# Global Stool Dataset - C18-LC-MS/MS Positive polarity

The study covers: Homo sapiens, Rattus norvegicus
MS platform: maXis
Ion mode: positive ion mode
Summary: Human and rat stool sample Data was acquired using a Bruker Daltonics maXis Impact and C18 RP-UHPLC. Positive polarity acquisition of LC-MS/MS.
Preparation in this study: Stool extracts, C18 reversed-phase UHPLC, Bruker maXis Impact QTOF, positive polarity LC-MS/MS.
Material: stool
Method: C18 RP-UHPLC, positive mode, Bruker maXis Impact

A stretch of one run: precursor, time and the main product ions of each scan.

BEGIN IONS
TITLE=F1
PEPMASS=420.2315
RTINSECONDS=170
102.055 414
110.072 924
118.065 344
124.076 342
127.085 378
129.101 999
130.049 549
136.075 414
140.075 365
149.102 375
159.091 450
183.111 406
188.067 551
190.084 383
202.082 500
207.078 350
230.088 471
231.116 427
240.131 453
249.082 360
253.092 435
264.139 378
293.111 409
355.142 368
364.119 575
382.142 388
418.148 383
418.196 424
END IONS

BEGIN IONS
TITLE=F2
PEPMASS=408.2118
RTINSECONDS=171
102.051 161
110.072 150
117.058 157
120.080 999
121.085 217
126.055 238
129.099 287
130.070 152
136.075 169
138.056 183
148.061 200
148.108 175
157.100 189
167.077 201
186.124 159
194.080 152
200.138 252
202.092 159
207.113 191
208.108 183
233.162 370
234.160 166
241.121 161
273.105 207
295.121 176
301.150 157
340.185 154
408.216 257
END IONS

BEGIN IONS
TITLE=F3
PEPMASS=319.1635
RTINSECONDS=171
101.063 63
103.053 60
113.073 110
119.060 270
120.081 206
130.092 59
147.110 62
159.086 85
161.069 70
166.083 59
167.033 98
172.074 63
173.104 87
177.123 68
185.104 58
195.091 189
196.094 58
197.078 59
201.108 62
203.088 82
204.063 60
219.110 896
220.111 132
221.101 110
235.086 58
237.126 61
272.143 67
319.164 999
END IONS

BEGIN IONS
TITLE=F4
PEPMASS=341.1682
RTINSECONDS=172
116.070 229
120.083 272
136.075 394
150.060 167
157.108 161
159.087 178
160.071 198
161.068 240
163.039 162
167.086 162
177.103 166
178.091 207
188.083 163
199.179 247
205.095 289
206.091 195
224.102 183
229.144 190
232.096 179
237.057 221
241.115 372
255.064 161
265.045 258
283.060 544
301.063 177
323.154 186
339.184 219
341.166 999
END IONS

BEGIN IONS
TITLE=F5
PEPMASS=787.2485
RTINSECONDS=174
156.073 86
170.037 63
186.075 132
201.134 66
214.118 55
231.035 55
253.180 58
328.138 71
359.194 71
361.144 59
369.139 69
417.251 59
425.235 58
435.186 65
445.216 125
451.012 64
549.301 69
551.143 68
556.363 59
559.255 62
570.252 56
577.261 222
639.220 132
640.226 59
657.226 999
658.227 367
784.253 63
787.256 629
END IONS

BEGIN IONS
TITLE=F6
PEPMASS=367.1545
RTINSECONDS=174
99.046 215
108.044 400
110.071 286
120.078 246
122.059 191
123.045 198
126.057 199
129.101 349
130.063 193
130.084 198
136.074 477
157.133 422
158.088 249
161.065 225
168.063 350
182.080 999
183.082 280
186.054 270
202.127 204
209.091 199
226.108 235
251.159 194
258.128 194
295.160 199
322.163 212
347.172 196
350.149 193
365.168 408
END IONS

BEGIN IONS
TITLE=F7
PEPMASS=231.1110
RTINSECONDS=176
115.053 177
118.064 85
130.064 280
141.066 104
142.063 166
143.073 668
144.079 247
145.085 102
146.061 146
152.073 61
154.066 178
156.077 221
157.089 230
158.095 999
159.098 188
160.105 66
167.073 106
168.079 543
169.084 118
170.057 70
179.072 80
183.091 667
184.092 235
185.105 65
186.094 76
186.137 66
188.069 64
201.075 63
END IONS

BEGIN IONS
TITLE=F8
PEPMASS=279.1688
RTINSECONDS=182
103.054 265
104.058 43
105.068 39
106.062 45
114.055 39
120.081 999
121.084 109
122.082 32
124.080 33
136.078 88
145.063 36
146.057 43
149.020 38
159.092 30
163.046 31
166.083 45
171.110 31
172.072 38
173.055 36
176.070 34
177.055 30
188.074 38
191.112 36
221.130 29
222.107 28
235.145 33
236.122 35
260.093 31
END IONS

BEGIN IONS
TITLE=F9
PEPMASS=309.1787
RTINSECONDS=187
96.047 128
101.059 109
110.073 136
111.042 190
114.096 114
115.053 118
120.080 200
129.099 141
132.079 154
139.038 224
147.089 168
149.103 120
155.084 122
159.088 127
163.033 109
163.084 173
180.128 108
181.046 107
191.114 240
203.068 110
208.110 160
209.127 458
210.126 207
218.105 117
264.112 142
268.168 116
307.166 128
309.178 999
END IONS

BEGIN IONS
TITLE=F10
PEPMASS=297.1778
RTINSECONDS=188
101.060 56
110.058 40
119.054 48
120.080 49
124.071 37
127.032 35
129.101 64
133.071 36
136.074 98
144.083 44
151.121 46
161.071 40
162.091 45
176.106 35
178.049 39
179.119 67
179.153 38
180.101 189
197.125 90
198.111 59
202.086 36
232.133 36
233.154 37
237.159 36
242.049 39
247.138 45
279.167 105
297.179 999
END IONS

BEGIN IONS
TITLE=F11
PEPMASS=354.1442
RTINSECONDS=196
110.069 387
120.080 495
129.103 612
130.064 695
134.059 434
136.074 758
149.072 293
150.055 999
152.070 818
159.089 265
162.058 239
163.086 491
175.081 225
177.099 398
178.088 228
181.095 306
181.169 354
198.092 225
207.071 422
208.154 265
225.085 370
249.100 363
250.107 255
263.117 290
267.116 395
275.120 409
281.127 336
352.159 330
END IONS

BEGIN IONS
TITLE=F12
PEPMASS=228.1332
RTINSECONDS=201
52.041 16
107.089 16
122.063 17
126.054 16
127.050 31
128.049 19
130.066 21
140.046 15
140.102 22
141.055 25
141.149 15
145.067 23
146.064 16
147.127 17
153.058 44
154.064 481
155.065 80
173.077 21
179.060 52
180.068 68
181.075 999
182.078 139
183.085 22
184.088 27
199.085 519
200.089 127
209.071 56
222.100 23
END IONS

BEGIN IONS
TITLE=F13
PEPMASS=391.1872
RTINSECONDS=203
102.053 101
120.081 161
128.106 186
129.105 172
132.081 90
136.075 640
145.057 97
150.094 103
156.076 85
169.098 102
173.069 112
174.101 87
175.120 98
180.100 142
183.111 141
188.073 85
229.096 82
230.127 84
233.093 84
245.128 158
246.123 122
273.124 720
274.125 123
291.131 250
293.157 87
295.169 84
389.174 112
391.185 999
END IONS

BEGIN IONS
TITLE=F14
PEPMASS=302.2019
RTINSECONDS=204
97.065 40
100.076 73
112.076 164
120.080 58
121.098 42
129.100 35
131.049 38
132.102 81
136.075 39
138.091 42
140.069 51
143.118 999
144.120 158
148.076 39
149.096 37
152.075 40
166.118 39
168.103 46
171.115 59
184.132 107
185.121 36
187.101 41
220.171 48
227.071 36
238.121 36
238.179 68
245.187 66
266.173 73
END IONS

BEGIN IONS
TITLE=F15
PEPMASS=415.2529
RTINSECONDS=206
110.073 300
120.081 267
129.102 474
130.103 186
147.046 183
153.095 187
156.075 179
159.112 243
169.076 210
177.109 195
180.102 280
185.164 347
188.066 228
194.079 223
203.138 355
217.107 412
218.116 239
223.105 214
225.125 234
239.080 178
244.131 188
248.098 187
278.147 182
280.099 199
290.138 999
291.144 330
413.165 199
413.242 209
END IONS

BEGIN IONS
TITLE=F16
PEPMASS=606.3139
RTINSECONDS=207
110.068 45
120.082 127
129.104 69
155.068 38
171.115 47
181.095 50
187.143 34
199.106 60
201.123 32
204.093 32
215.142 54
225.125 42
233.164 247
238.070 38
245.113 999
246.116 144
247.075 32
247.118 46
261.160 189
262.166 72
292.126 32
328.146 61
329.149 32
346.160 188
347.162 35
354.133 34
475.217 52
588.305 55
END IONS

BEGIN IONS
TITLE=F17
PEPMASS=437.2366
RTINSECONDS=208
110.070 222
120.082 357
129.103 277
142.074 182
143.114 178
153.062 172
156.070 185
159.091 169
166.086 183
178.085 162
186.117 154
189.091 191
190.059 161
199.104 185
201.119 190
209.119 147
221.130 168
222.125 202
227.109 231
238.065 148
248.112 151
262.143 167
264.122 176
283.110 145
293.147 158
306.177 148
435.203 149
437.237 999
END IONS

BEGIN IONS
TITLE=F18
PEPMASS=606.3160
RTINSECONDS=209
111.043 56
120.081 168
129.100 66
155.073 193
171.112 76
181.097 59
187.145 55
196.060 57
199.108 68
200.137 72
215.137 65
221.134 64
228.131 74
230.117 55
233.165 167
245.114 999
246.115 206
249.119 74
261.160 112
276.135 65
277.123 50
282.115 51
318.177 62
346.160 172
473.173 51
604.257 54
604.277 64
604.293 71
END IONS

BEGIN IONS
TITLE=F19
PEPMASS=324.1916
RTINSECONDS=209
102.058 92
110.070 129
120.080 114
121.074 142
133.080 95
135.092 201
136.075 91
136.096 87
137.076 125
137.092 109
146.058 103
158.090 88
163.087 510
164.070 166
164.092 160
171.090 181
181.097 999
182.073 117
182.085 110
182.101 111
190.101 102
192.066 90
209.129 117
223.148 242
267.058 88
310.150 117
322.165 125
324.191 111
END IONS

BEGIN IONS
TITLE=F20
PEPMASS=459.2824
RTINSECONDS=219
116.070 423
120.083 502
129.104 763
130.054 349
133.058 354
136.076 745
143.120 423
150.064 342
166.080 414
171.114 421
173.126 391
185.171 506
186.119 351
187.110 393
188.068 375
201.123 724
207.116 321
215.140 999
224.100 347
226.117 437
229.120 553
229.152 574
235.111 324
240.136 363
243.130 559
245.110 342
253.135 317
300.156 335
END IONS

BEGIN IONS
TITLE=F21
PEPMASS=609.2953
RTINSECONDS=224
116.071 75
120.079 202
124.078 79
129.105 71
130.085 94
136.072 100
140.070 250
142.086 289
148.078 322
157.136 79
164.071 474
165.075 100
166.056 78
180.105 95
182.081 999
183.083 80
201.122 94
240.098 77
247.144 91
257.111 72
258.150 72
263.105 89
285.025 71
287.139 419
329.152 81
366.190 90
366.234 110
480.174 90
END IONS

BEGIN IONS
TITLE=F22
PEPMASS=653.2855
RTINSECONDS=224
129.104 166
140.070 541
142.086 579
148.078 663
149.076 173
154.086 213
156.011 334
159.091 186
164.070 444
180.105 177
182.081 999
183.083 282
189.086 161
213.168 184
221.089 198
245.114 181
264.122 166
287.139 873
288.147 198
310.152 180
313.121 166
323.162 276
325.186 273
329.147 256
355.144 190
392.183 165
610.294 185
636.254 188
END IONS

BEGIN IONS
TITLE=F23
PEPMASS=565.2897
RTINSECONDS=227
110.072 95
114.064 86
120.081 134
123.043 82
129.106 118
136.076 198
157.134 116
180.105 161
181.136 84
182.083 160
201.124 121
237.087 90
246.080 90
247.113 85
249.156 99
262.125 92
336.128 103
337.173 84
348.196 86
399.162 91
472.180 89
515.267 89
546.286 97
548.245 87
562.187 84
563.224 82
563.305 86
565.291 999
END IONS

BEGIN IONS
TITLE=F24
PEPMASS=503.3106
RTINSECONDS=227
119.048 216
120.083 318
129.068 202
129.101 330
133.088 334
136.076 999
137.080 174
146.060 173
168.071 162
177.112 332
180.102 423
195.154 169
197.128 187
200.143 189
226.125 168
233.165 201
285.139 196
290.169 165
307.209 253
314.132 191
316.126 189
317.106 175
331.157 184
342.152 182
347.165 217
350.149 252
387.148 202
395.659 255
END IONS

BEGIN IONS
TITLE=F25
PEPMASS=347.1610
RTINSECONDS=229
110.071 392
120.082 965
126.094 406
131.048 373
136.047 417
137.059 451
145.068 403
157.134 999
176.046 395
180.101 807
186.125 459
204.065 596
217.053 540
223.081 398
225.109 403
239.072 381
247.150 657
249.058 392
250.058 537
267.066 799
268.073 690
270.122 395
281.076 395
283.154 420
327.098 445
329.117 423
345.183 387
347.161 818
END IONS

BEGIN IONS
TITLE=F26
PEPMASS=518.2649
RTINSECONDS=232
120.079 440
129.104 390
159.094 455
166.090 282
171.112 267
171.150 558
183.068 298
183.110 279
185.168 246
187.105 311
188.073 999
199.143 417
201.124 392
205.097 571
207.112 307
215.142 269
228.141 254
233.136 411
273.163 243
274.113 258
279.147 290
293.152 248
294.166 315
320.128 663
321.124 282
354.166 300
516.176 262
516.206 292
END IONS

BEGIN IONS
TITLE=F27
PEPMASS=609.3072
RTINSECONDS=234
120.080 28
125.025 23
127.038 26
136.076 51
138.054 21
156.078 30
176.105 24
180.097 28
181.101 31
187.108 31
188.123 21
193.063 22
204.101 22
215.079 21
229.119 25
231.152 24
249.118 30
263.109 22
292.111 40
305.142 38
327.144 23
330.179 23
344.146 37
365.181 23
430.190 21
607.221 28
607.307 23
609.314 999
END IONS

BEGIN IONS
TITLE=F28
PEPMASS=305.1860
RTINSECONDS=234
105.072 124
108.085 150
110.069 196
112.074 125
120.083 115
124.078 116
135.058 140
136.075 999
138.095 167
145.101 116
150.092 171
152.074 122
158.062 110
164.071 764
167.035 336
173.106 109
175.083 257
180.102 698
181.104 173
186.087 112
216.065 191
228.106 156
230.090 119
242.090 130
244.120 124
247.119 132
249.082 116
249.118 118
END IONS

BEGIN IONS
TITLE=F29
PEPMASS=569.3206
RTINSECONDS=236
103.053 8
129.102 16
155.074 10
156.081 8
170.089 10
171.113 10
177.105 12
178.112 9
180.104 9
185.097 9
185.166 49
186.171 9
198.130 9
211.144 9
213.160 41
214.161 10
215.140 10
226.119 12
229.154 16
245.115 154
246.120 33
281.140 9
327.171 13
357.156 9
358.204 15
367.152 9
567.273 11
569.320 999
END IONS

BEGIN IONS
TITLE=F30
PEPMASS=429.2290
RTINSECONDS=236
110.072 655
120.082 225
128.067 176
130.065 366
132.083 271
136.078 487
137.060 214
143.121 166
159.093 999
160.098 194
166.086 207
169.135 194
171.118 167
173.126 235
180.104 355
197.107 266
201.125 186
223.157 201
225.099 410
235.145 177
239.144 166
268.102 196
280.131 160
302.147 162
304.157 324
338.184 162
421.224 175
429.233 182
END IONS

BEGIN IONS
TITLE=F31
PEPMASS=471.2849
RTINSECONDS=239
116.072 292
120.080 86
129.106 110
130.048 64
136.075 126
139.039 109
141.069 100
180.103 97
185.167 94
187.141 64
189.123 71
192.105 66
197.132 83
199.111 85
201.126 113
215.140 636
216.143 163
225.124 71
227.105 79
228.143 65
229.155 203
242.150 73
243.136 999
244.139 174
309.185 69
356.222 105
410.196 65
471.284 85
END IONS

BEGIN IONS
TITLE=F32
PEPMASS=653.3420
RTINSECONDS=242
120.081 17
123.045 13
127.043 13
136.076 22
160.078 12
164.075 17
166.082 15
180.068 15
180.103 21
182.084 20
185.132 22
212.099 19
213.083 12
215.139 28
217.082 13
230.116 18
265.125 16
287.141 15
321.188 13
351.132 16
368.183 12
374.172 13
394.176 18
427.221 18
484.212 14
489.247 12
651.287 18
653.343 999
END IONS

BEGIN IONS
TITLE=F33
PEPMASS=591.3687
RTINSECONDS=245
120.083 858
129.103 511
133.087 999
134.090 288
136.077 684
165.059 405
177.114 674
180.100 322
187.078 305
187.108 420
201.125 689
207.115 298
215.143 479
223.160 318
229.158 335
238.118 332
261.164 393
279.136 491
299.138 344
304.175 315
307.136 296
317.194 303
318.142 315
339.128 361
348.149 374
439.166 332
575.203 296
589.323 481
END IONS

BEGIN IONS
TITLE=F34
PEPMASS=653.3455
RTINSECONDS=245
116.076 201
130.048 167
136.077 230
153.071 166
180.105 245
183.122 155
185.168 219
187.079 156
203.102 189
206.077 181
215.140 167
228.112 155
228.139 196
229.155 252
255.093 169
299.179 181
309.086 180
355.115 159
368.165 169
399.154 163
430.229 165
433.159 156
458.208 171
460.207 173
494.194 158
559.160 182
651.291 274
653.347 999
END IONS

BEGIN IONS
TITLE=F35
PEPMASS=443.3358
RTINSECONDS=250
116.075 321
120.086 283
123.048 267
130.066 304
136.079 275
140.051 267
169.140 298
180.109 672
185.169 999
187.101 320
187.149 350
188.072 290
197.132 623
198.102 339
198.128 261
199.188 500
203.124 269
213.163 859
215.150 269
227.180 310
229.155 360
231.174 397
235.077 298
245.102 333
252.106 283
269.152 273
364.213 279
441.230 296
END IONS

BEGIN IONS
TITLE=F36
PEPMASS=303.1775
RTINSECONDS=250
96.086 43
106.066 105
110.100 45
112.080 49
120.085 182
121.091 77
123.046 42
124.078 148
126.091 49
137.064 49
138.094 204
139.096 51
145.062 65
154.058 50
160.080 44
162.095 65
164.076 45
174.072 109
180.106 999
181.108 139
184.084 55
188.084 45
194.122 42
231.121 42
232.067 43
233.076 49
260.139 59
301.179 49
END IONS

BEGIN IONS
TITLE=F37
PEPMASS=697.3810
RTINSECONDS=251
95.051 21
110.075 24
137.068 20
155.070 18
166.093 29
201.131 37
213.163 35
215.147 17
219.147 19
227.102 17
229.155 20
230.121 20
239.113 19
247.144 20
255.159 21
277.100 18
303.184 17
307.122 17
310.193 17
341.231 20
401.229 19
441.182 18
457.227 17
483.183 17
520.190 17
565.244 18
695.275 18
697.381 999
END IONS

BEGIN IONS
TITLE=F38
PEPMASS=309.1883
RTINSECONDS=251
96.047 182
100.079 89
118.084 82
120.082 106
122.063 139
123.048 999
124.050 106
124.079 81
126.094 289
131.050 93
136.079 588
137.080 124
138.095 499
142.072 84
147.045 93
152.070 99
160.082 80
164.074 684
164.104 80
165.078 195
166.090 400
191.076 122
206.088 97
261.107 681
262.112 298
263.179 83
307.117 212
309.184 106
END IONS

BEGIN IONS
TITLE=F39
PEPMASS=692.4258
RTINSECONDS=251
99.044 582
110.075 495
120.085 344
133.088 999
136.079 368
141.057 339
155.079 341
180.109 487
181.112 347
197.133 363
199.099 349
211.123 330
212.103 379
213.142 333
217.108 352
221.149 371
229.162 417
231.146 371
270.113 384
287.163 395
331.164 406
376.159 352
394.209 403
445.133 401
468.293 341
486.221 409
673.364 339
675.404 493
END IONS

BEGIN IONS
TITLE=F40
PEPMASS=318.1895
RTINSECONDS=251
103.059 52
118.070 49
124.078 55
130.067 89
132.086 107
133.084 57
139.041 49
144.082 159
146.063 590
147.068 62
148.072 54
149.060 50
150.095 95
156.107 50
159.096 231
180.108 76
181.108 49
188.075 999
189.077 163
195.092 54
201.056 48
205.102 76
233.131 51
239.120 64
252.196 91
270.208 72
301.165 69
316.292 88
END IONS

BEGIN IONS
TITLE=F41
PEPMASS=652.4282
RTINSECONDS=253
110.075 110
130.092 100
133.088 443
136.082 190
164.074 504
177.115 313
180.106 198
181.105 93
182.085 999
183.090 202
205.095 122
218.144 96
258.139 105
263.144 203
264.138 127
283.177 95
309.194 99
312.224 106
318.180 118
329.161 246
331.106 96
331.170 91
332.134 103
347.172 224
348.157 124
357.133 110
477.202 91
635.389 147
END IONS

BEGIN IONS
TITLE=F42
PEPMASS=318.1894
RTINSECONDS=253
93.073 95
118.067 187
123.047 196
130.065 107
132.083 117
144.082 171
146.064 393
147.063 80
159.094 238
164.073 112
170.064 111
180.106 118
185.096 97
188.075 999
189.072 131
192.078 93
193.114 85
198.068 81
205.100 120
205.141 105
206.124 81
243.133 82
244.064 89
244.122 90
252.157 85
256.127 85
267.131 91
302.065 82
END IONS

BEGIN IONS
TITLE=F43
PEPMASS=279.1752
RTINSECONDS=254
106.076 76
107.093 64
120.083 999
121.090 125
122.062 115
123.070 90
131.049 86
133.100 101
143.088 62
149.023 73
149.062 64
151.044 69
159.079 77
161.069 82
161.100 67
166.091 311
167.090 79
178.134 68
180.101 79
181.071 76
187.123 83
202.071 62
204.090 70
222.093 76
223.079 67
225.019 66
236.116 97
250.107 92
END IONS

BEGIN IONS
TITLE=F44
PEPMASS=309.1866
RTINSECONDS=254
96.045 282
110.074 147
123.046 205
126.094 969
130.089 235
136.079 129
138.094 412
163.123 183
164.074 170
166.088 999
168.105 246
173.070 144
174.092 141
180.105 217
188.113 129
195.112 244
204.105 259
209.130 180
211.122 130
212.119 140
238.147 147
249.156 284
253.158 135
261.105 209
262.104 209
291.177 330
292.171 182
309.186 500
END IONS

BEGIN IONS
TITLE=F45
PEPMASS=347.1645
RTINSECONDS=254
113.074 38
120.083 60
124.077 109
134.099 54
135.084 40
137.062 46
147.041 41
164.069 44
164.111 36
169.073 39
176.075 51
180.105 999
181.108 117
190.135 41
198.149 42
204.066 102
227.122 43
229.097 40
233.136 36
251.087 48
281.096 38
303.171 93
309.137 48
314.054 50
317.036 194
318.039 74
332.052 68
347.166 143
END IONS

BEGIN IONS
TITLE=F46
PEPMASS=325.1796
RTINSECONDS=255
122.061 16
126.093 24
136.077 557
137.081 59
138.086 11
164.073 999
165.076 107
182.084 163
183.087 16
END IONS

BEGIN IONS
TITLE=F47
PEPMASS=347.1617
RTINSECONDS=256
106.067 26
120.082 37
121.091 29
124.077 165
125.084 18
134.096 34
136.109 22
138.092 68
162.093 20
167.065 20
173.126 19
179.094 73
180.104 999
181.057 25
181.107 168
184.112 25
204.064 27
216.102 18
231.111 18
256.103 24
281.094 29
283.113 20
303.171 57
304.174 27
309.090 21
317.030 29
327.101 33
327.127 19
END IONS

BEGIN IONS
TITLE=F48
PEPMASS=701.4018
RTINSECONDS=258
97.030 31
116.074 21
120.080 32
133.086 23
136.073 37
155.071 32
159.088 27
169.099 21
180.105 59
196.102 22
215.139 35
219.093 22
221.141 22
227.097 25
229.118 25
229.158 29
275.095 22
283.101 22
291.156 21
293.156 21
357.178 22
363.172 21
403.092 22
432.197 26
516.262 22
698.328 25
699.283 23
701.400 999
END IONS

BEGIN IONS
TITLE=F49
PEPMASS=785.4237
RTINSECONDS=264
109.030 124
116.074 148
129.104 102
141.056 84
180.101 166
195.111 84
205.097 96
212.108 87
215.135 90
227.109 98
277.143 81
287.109 84
301.105 94
303.139 82
306.148 146
318.151 84
343.155 80
344.106 83
358.231 80
381.096 83
423.226 90
442.211 104
478.152 80
573.114 88
578.200 81
599.264 84
769.305 93
785.423 999
END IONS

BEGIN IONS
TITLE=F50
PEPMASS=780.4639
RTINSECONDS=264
99.045 295
110.071 246
111.043 266
129.102 284
133.088 348
155.069 430
173.087 330
177.116 463
180.103 999
181.049 275
181.107 259
196.099 268
210.116 272
213.110 295
215.142 244
227.101 317
275.106 255
298.165 270
300.171 284
318.095 250
397.200 319
412.225 516
413.135 259
422.180 268
445.177 255
472.195 259
734.378 246
763.429 290
END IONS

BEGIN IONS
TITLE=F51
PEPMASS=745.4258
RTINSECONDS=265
120.083 105
134.097 81
155.069 280
180.102 316
183.152 101
203.072 90
209.128 81
211.145 79
214.118 96
221.092 87
239.098 88
242.153 90
245.058 84
245.116 85
269.131 95
305.187 105
330.152 94
387.129 82
388.176 93
392.172 95
399.192 87
454.197 97
586.268 79
742.306 85
742.357 118
743.259 85
743.345 119
745.428 999
END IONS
